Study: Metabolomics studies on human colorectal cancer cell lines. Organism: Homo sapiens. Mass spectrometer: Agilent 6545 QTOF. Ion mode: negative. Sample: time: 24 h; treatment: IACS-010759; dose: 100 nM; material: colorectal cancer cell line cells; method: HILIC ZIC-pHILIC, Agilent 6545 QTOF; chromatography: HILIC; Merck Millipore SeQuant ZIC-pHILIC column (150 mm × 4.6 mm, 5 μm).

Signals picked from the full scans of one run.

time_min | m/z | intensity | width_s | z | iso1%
7.20 | 173.118 | 5.4e3 | 3 | - | -
7.20 | 233.102 | 5.3e3 | 4 | - | -
7.20 | 199.061 | 5.3e3 | 5 | - | -
7.20 | 317.161 | 5.3e3 | 3 | - | -
7.20 | 245.102 | 4.9e3 | 4 | - | -
7.20 | 242.175 | 4.7e3 | 14 | - | -
7.20 | 1002.320 | 4.7e3 | 5 | 1 | 50
7.20 | 259.118 | 4.6e3 | 5 | - | -
7.20 | 101.061 | 4.6e3 | 3 | - | -
7.20 | 203.056 | 4.6e3 | 3 | - | -
7.20 | 943.530 | 4.6e3 | 4 | 1 | 47
7.20 | 189.112 | 4.5e3 | 3 | - | -
7.20 | 87.008 | 4.3e3 | 14 | - | -
7.20 | 915.498 | 4.3e3 | 3 | - | -
7.20 | 182.012 | 4.2e3 | 3 | - | -
7.20 | 142.052 | 4.2e3 | 3 | - | -
7.20 | 345.152 | 4.2e3 | 4 | - | -
7.20 | 123.044 | 4.2e3 | 3 | - | -
7.20 | 127.076 | 4.2e3 | 4 | - | -
7.20 | 229.071 | 4.1e3 | 5 | - | -
7.20 | 148.044 | 4.0e3 | 3 | - | -
7.20 | 117.056 | 4.0e3 | 3 | - | -
7.20 | 159.101 | 4.0e3 | 3 | - | -
7.20 | 99.009 | 3.9e3 | 5 | - | -
7.20 | 319.160 | 3.8e3 | 4 | - | -
7.20 | 260.149 | 3.7e3 | 5 | - | -
7.20 | 113.060 | 3.6e3 | 9 | - | -
7.20 | 219.086 | 3.6e3 | 3 | - | -
7.20 | 143.071 | 3.6e3 | 3 | - | -
7.20 | 273.133 | 3.6e3 | 4 | - | -
7.20 | 359.168 | 3.6e3 | 3 | - | -
7.20 | 247.117 | 3.4e3 | 4 | - | -
7.20 | 290.990 | 3.3e3 | 3 | - | -
7.20 | 199.096 | 3.3e3 | 4 | - | -
7.20 | 169.050 | 3.3e3 | 3 | - | -
7.20 | 317.124 | 3.3e3 | 3 | - | -
7.20 | 217.126 | 3.3e3 | 4 | - | -
7.20 | 995.465 | 3.3e3 | 3 | - | -
7.20 | 301.164 | 3.2e3 | 3 | - | -
7.20 | 337.128 | 3.1e3 | 3 | - | -
